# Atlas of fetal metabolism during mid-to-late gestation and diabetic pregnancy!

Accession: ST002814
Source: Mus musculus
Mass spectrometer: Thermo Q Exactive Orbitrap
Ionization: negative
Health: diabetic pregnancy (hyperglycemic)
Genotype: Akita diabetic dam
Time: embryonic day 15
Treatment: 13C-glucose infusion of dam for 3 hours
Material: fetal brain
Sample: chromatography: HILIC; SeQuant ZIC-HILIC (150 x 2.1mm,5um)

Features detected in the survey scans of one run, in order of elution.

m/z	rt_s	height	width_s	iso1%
93.016	233	2.5e4	118	-
163.038	233	2.4e4	32	-
169.015	233	2.4e4	32	-
355.059	233	2.1e4	32	-
157.060	233	1.9e4	213	-
80.010	233	1.8e4	124	-
339.981	236	1.6e5	39	9
164.056	236	5.7e4	35	-
164.093	236	4.9e4	19	-
116.958	236	4.9e4	307	-
182.973	236	4.1e4	234	-
411.107	236	3.5e4	48	-
336.897	236	3.1e4	134	-
165.960	236	3.1e4	35	-
327.083	236	2.9e4	45	-
182.946	236	2.5e4	89	-
340.032	236	2.5e4	26	-
250.074	236	2.4e4	51	-
362.968	236	2.4e4	48	-
114.956	236	1.8e4	112	-
230.065	236	1.5e4	29	-
92.044	240	1.7e5	16	-
71.012	240	1.5e5	73	-
92.037	240	8.5e4	32	-
183.041	240	5.4e4	35	-
258.078	240	4.5e4	29	-
181.025	240	3.9e4	48	-
316.119	240	3.7e4	13	-
211.007	240	3.3e4	32	-
221.011	243	2.1e5	39	-
92.009	243	1.9e5	16	-
292.139	243	1.5e5	48	26
224.021	243	1.2e5	48	-
350.107	243	1.1e5	42	-
184.966	243	6.6e4	150	-
298.159	243	6.5e4	35	-
192.065	243	5.8e4	29	-
192.996	243	5.5e4	29	-
179.054	243	4.6e4	39	-
165.991	243	4.5e4	42	-
338.035	243	4.1e4	29	-
279.067	243	3.3e4	20	-
249.148	243	3.0e4	51	-
301.139	243	2.8e4	64	-
287.020	243	2.8e4	20	-
440.095	243	2.2e4	20	-
355.096	243	2.0e4	29	-
180.070	243	1.9e4	26	-
462.171	243	1.8e4	23	-
164.015	243	1.8e4	16	-
164.126	243	1.6e4	19	-
236.172	243	1.5e4	103	-
193.060	246	1.8e5	26	-
115.019	246	1.1e5	26	-
433.071	246	8.8e4	29	-
201.056	246	7.1e4	32	-
265.043	246	4.8e4	26	-
93.033	246	4.4e4	162	-
377.140	246	4.2e4	55	-
133.030	246	4.2e4	32	-
182.979	246	3.8e4	39	-
341.078	246	3.5e4	20	-
166.956	246	3.4e4	147	-
114.023	246	3.0e4	29	-
201.050	246	2.8e4	35	-
168.057	246	2.6e4	166	-
295.148	246	2.4e4	35	-
118.029	246	2.2e4	26	-
137.026	246	2.2e4	128	-
138.940	246	1.9e4	124	-
92.057	250	2.5e5	32	-
90.035	250	1.9e5	29	-
270.974	250	1.2e5	32	-
73.028	250	1.0e5	86	-
412.102	250	9.6e4	19	-
296.098	250	9.3e4	42	-
404.129	250	6.6e4	29	-
328.044	250	5.5e4	38	-
99.007	250	4.1e4	61	-
162.021	250	2.6e4	13	-
103.050	250	2.3e4	58	-
288.985	253	2.4e5	32	9
92.010	253	2.2e5	16	-
243.061	253	2.0e5	35	-
223.038	253	1.2e5	29	-
408.139	253	6.5e4	29	-
233.082	253	6.2e4	23	-
287.988	253	5.6e4	32	-
217.034	253	5.0e4	35	-
137.939	253	4.1e4	245	-
234.097	253	3.2e4	42	-
366.961	253	3.1e4	23	-
454.147	253	3.0e4	26	-
435.087	253	3.0e4	29	-
267.058	253	2.9e4	19	-
305.086	253	1.6e4	19	-
89.035	256	2.5e5	23	-
182.987	256	1.0e5	67	-
79.955	256	7.0e4	120	-
258.920	256	5.7e4	160	-
94.048	256	5.1e4	29	-
291.994	256	4.3e4	32	-
334.025	256	3.3e4	26	-
166.060	256	3.1e4	86	-
197.004	256	2.9e4	16	-
278.069	256	2.7e4	42	-
330.129	256	2.1e4	19	-
90.049	259	6.7e4	26	-
157.011	259	6.6e4	25	-
174.039	259	6.3e4	32	-
130.100	259	3.8e4	9	-
188.059	259	3.7e4	22	-
110.034	259	3.6e4	42	-
279.037	259	3.5e4	29	-
413.165	259	3.4e4	25	-
269.978	259	3.2e4	26	-
346.117	259	3.2e4	22	-
390.113	259	2.2e4	13	-
324.073	259	2.0e4	13	-
244.117	259	1.9e4	57	-
261.148	259	1.5e4	48	-
92.043	262	1.6e5	16	-
217.051	262	7.0e4	39	-
174.075	262	4.6e4	42	-
145.012	262	4.5e4	35	-
92.045	262	3.5e4	13	-
154.946	262	3.2e4	48	-
189.075	262	2.5e4	48	-
158.125	262	2.1e4	136	-
361.148	262	2.0e4	134	-
122.071	262	1.9e4	16	-
151.038	262	1.9e4	25	-
276.071	262	1.6e4	32	-
117.035	262	1.6e4	22	-
396.069	265	2.1e5	16	-
226.082	265	1.7e5	32	13
372.103	265	1.1e5	19	-
184.071	265	8.4e4	32	-
398.085	265	7.2e4	16	-
169.016	265	7.0e4	22	-
411.125	265	6.1e4	32	-
325.966	265	5.6e4	19	-
130.090	265	3.8e4	45	-
132.090	265	3.6e4	38	-
173.982	265	3.4e4	22	-
142.085	265	3.2e4	32	-
210.079	265	2.8e4	270	-
153.000	265	2.8e4	22	-
304.051	265	2.7e4	19	-
197.020	265	2.5e4	29	-
343.061	265	2.4e4	44	-
166.110	265	2.3e4	67	-
110.023	265	2.3e4	232	-
136.068	265	2.1e4	25	-
374.119	265	2.0e4	19	-
232.923	265	1.9e4	39	-
130.075	265	1.8e4	19	-
159.028	265	1.6e4	19	-
193.070	269	1.9e5	32	-
207.076	269	1.2e5	25	-
301.999	269	7.5e4	32	-
322.113	269	4.8e4	29	-
196.071	269	4.6e4	29	-
152.020	269	3.9e4	19	-
218.066	269	3.8e4	38	-
339.121	269	2.9e4	26	-
264.072	269	2.8e4	25	-
231.097	269	2.7e4	39	-
130.065	269	2.3e4	32	-
173.956	269	2.3e4	48	-
363.088	269	2.3e4	22	-
205.089	269	2.2e4	54	-
370.090	269	2.0e4	22	-
253.118	269	1.9e4	22	-
239.064	269	1.8e4	19	-
185.153	269	1.7e4	129	-
159.076	269	1.7e4	32	-
308.072	272	1.3e5	19	16
130.101	272	9.5e4	41	-
183.029	272	7.1e4	25	-
130.125	272	6.4e4	22	-
150.015	272	4.4e4	29	-
131.044	272	4.0e4	32	-
184.986	272	3.8e4	79	-
267.082	272	2.8e4	13	-
286.089	272	2.7e4	32	-
201.112	272	2.6e4	38	-
95.004	272	1.9e4	13	-
136.006	272	1.5e4	16	-
118.021	272	1.4e4	41	-
220.091	275	1.9e5	32	15
146.964	275	1.4e5	13	-
280.077	275	1.1e5	19	-
235.952	275	1.0e5	22	-
176.055	275	9.7e4	35	-
270.100	275	9.7e4	32	-
144.974	275	8.0e4	60	-
281.097	275	6.1e4	16	-
220.117	275	4.2e4	35	-
273.075	275	4.0e4	19	-
213.011	275	3.2e4	13	-
386.118	275	3.0e4	32	-
300.118	275	2.9e4	16	-
152.009	275	2.9e4	26	-
185.091	275	2.8e4	35	-
444.196	275	2.6e4	26	-
467.222	275	1.7e4	16	-
202.107	278	2.4e5	38	14
158.117	278	2.3e5	32	10
264.108	278	2.2e5	35	14
310.095	278	1.1e5	32	30
236.003	278	9.6e4	35	-
348.089	278	8.9e4	35	17
128.017	278	3.2e4	32	-
131.083	278	3.2e4	32	-
89.028	278	2.9e4	13	-
418.181	278	2.6e4	41	-
127.995	278	2.3e4	26	-
182.048	278	2.1e4	19	-
160.948	278	2.0e4	129	-
447.207	278	2.0e4	35	-
194.074	278	1.5e4	19	-
173.007	281	2.1e5	29	9
130.103	281	6.5e4	29	-
130.091	281	5.5e4	32	-
250.067	281	5.1e4	22	-
142.994	281	2.9e4	45	-
256.058	281	2.7e4	35	-
246.108	281	1.9e4	19	-
131.008	281	1.7e4	22	-
179.065	281	1.6e4	19	-
156.011	284	1.9e5	29	-
253.049	284	1.5e5	29	-
248.076	284	1.0e5	48	-
157.015	284	9.5e4	29	-
112.022	284	8.7e4	29	-
280.085	284	4.8e4	32	-
184.096	284	4.3e4	32	-
127.050	284	3.7e4	26	-
158.018	284	2.7e4	22	-
215.102	284	2.4e4	38	-
113.025	284	2.3e4	19	-
130.105	284	2.0e4	29	-
154.060	284	1.5e4	25	-
381.186	284	1.4e4	13	-
288.057	284	1.3e4	22	-
184.966	288	5.3e4	38	-
148.060	288	4.4e4	19	-
198.053	288	3.9e4	22	-
209.040	288	3.9e4	22	-
100.039	288	3.6e4	32	-
390.113	288	3.6e4	22	-
231.022	288	3.0e4	19	-
189.086	288	2.8e4	29	-
232.025	288	2.7e4	19	-
211.107	288	2.1e4	70	-
95.023	288	2.0e4	25	-
317.077	288	1.9e4	22	-
233.020	288	1.8e4	16	-
388.134	288	1.8e4	19	-
114.935	288	1.3e4	57	-
197.956	288	1.3e4	26	-
213.184	288	1.2e4	19	-
150.038	291	1.7e5	22	-
74.023	291	1.6e5	25	-
322.007	291	9.9e4	19	-
146.064	291	9.5e4	25	-
104.034	291	6.7e4	25	-
188.035	291	6.7e4	22	-
244.030	291	6.6e4	16	-
145.997	291	6.3e4	16	-
148.022	291	5.0e4	19	-
82.028	291	4.7e4	29	-
139.013	291	4.6e4	28	-
390.132	291	4.6e4	35	-
168.026	291	4.4e4	25	-
319.075	291	4.0e4	13	-
291.082	291	3.9e4	19	-
210.043	291	3.8e4	29	-
146.049	291	3.8e4	19	-
146.061	291	3.4e4	19	-
148.036	291	3.3e4	16	-
296.072	291	3.0e4	19	-
236.022	291	3.0e4	25	-
147.041	291	3.0e4	25	-
147.995	291	3.0e4	13	-
317.099	291	3.0e4	32	-
283.132	291	2.8e4	25	-
146.052	291	2.4e4	19	-
337.086	291	2.1e4	25	-
84.044	291	2.0e4	22	-
265.121	291	2.0e4	13	-
234.097	291	1.8e4	19	-
278.123	294	1.1e5	32	28
320.009	294	9.0e4	22	-
293.098	294	8.2e4	26	-
182.011	294	7.7e4	22	-
320.061	294	3.6e4	26	-
317.994	294	3.5e4	25	-
284.143	294	3.1e4	32	-
357.132	294	3.0e4	22	-
266.062	294	2.3e4	19	-
153.029	294	1.8e4	19	-
70.028	294	1.8e4	16	-
120.037	294	1.7e4	35	-
334.124	294	1.6e4	13	-
185.055	294	1.4e4	73	-
229.070	294	1.3e4	31	-
126.903	297	6.2e4	22	-
209.022	297	4.1e4	22	-
406.196	297	4.0e4	16	-
176.001	297	3.3e4	19	-
216.098	297	2.8e4	22	-
134.026	297	2.6e4	22	-
350.119	297	2.2e4	16	-
137.023	297	2.0e4	48	-
134.081	297	1.9e4	22	-
138.986	297	1.6e4	86	-
145.060	297	1.6e4	38	-
225.063	300	1.8e5	25	12
320.160	300	1.2e5	19	15
414.168	300	1.0e5	25	24
146.091	300	4.6e4	25	-
124.974	300	3.5e4	19	-
429.152	300	3.2e4	19	-
265.056	300	3.1e4	19	-
203.051	300	2.9e4	19	-
116.049	300	2.9e4	22	-
436.150	300	1.9e4	19	-
185.020	303	1.4e5	25	-
155.044	303	9.7e4	32	-
182.955	303	8.7e4	63	-
298.955	303	7.7e4	22	-
180.032	303	5.1e4	22	-
387.115	303	4.6e4	13	-
404.165	303	4.2e4	41	-
316.115	303	4.0e4	48	-
230.102	303	3.6e4	35	-
337.043	303	3.3e4	25	-
125.989	303	2.5e4	25	-
365.133	303	2.4e4	22	-
206.076	303	2.3e4	16	-
241.037	303	2.1e4	19	-
163.023	303	2.1e4	41	-
182.055	303	1.8e4	16	-
158.044	303	1.6e4	19	-
200.002	303	1.4e4	54	-
199.068	307	1.9e5	16	-
344.073	307	1.6e5	16	-
346.089	307	1.3e5	16	-
259.129	307	1.2e5	35	-
182.990	307	1.1e5	60	-
425.108	307	9.7e4	22	18
182.938	307	9.4e4	25	-
347.016	307	4.5e4	22	-
329.064	307	4.2e4	13	-
433.121	307	4.0e4	16	-
467.116	307	3.6e4	19	-
184.989	307	3.6e4	48	-
338.071	307	3.6e4	16	-
184.951	307	3.0e4	73	-
437.167	307	2.8e4	22	-
203.113	307	2.8e4	16	-
166.077	307	2.6e4	48	-
94.991	307	2.5e4	63	-
368.071	307	2.3e4	13	-
137.026	307	2.3e4	136	-
204.078	307	2.0e4	13	-
203.071	307	1.7e4	16	-
264.086	307	1.7e4	16	-
226.952	307	1.4e4	57	-
389.083	310	2.1e5	19	-
199.026	310	1.9e5	28	-
199.028	310	1.9e5	25	-
315.001	310	1.8e5	28	14
325.035	310	1.3e5	19	-
403.110	310	1.1e5	16	-
380.987	310	8.0e4	34	-
363.068	310	6.9e4	16	-
199.024	310	6.5e4	28	-
154.049	310	5.9e4	31	-
392.077	310	4.6e4	19	-
78.957	310	3.3e4	31	-
336.085	310	2.7e4	16	-
379.990	310	2.5e4	28	-
447.089	310	2.0e4	13	-
243.145	310	1.8e4	22	-
346.079	310	1.6e4	19	-
250.143	310	1.4e4	22	-
156.101	310	1.2e4	28	-
303.010	313	2.0e5	31	-
192.032	313	1.8e5	54	-
407.066	313	1.0e5	19	-
225.033	313	8.9e4	28	-
265.008	313	7.5e4	28	-
390.078	313	7.4e4	35	-
357.068	313	6.2e4	19	33
121.049	313	5.6e4	28	-
450.978	313	4.2e4	28	-
293.113	313	3.7e4	31	-
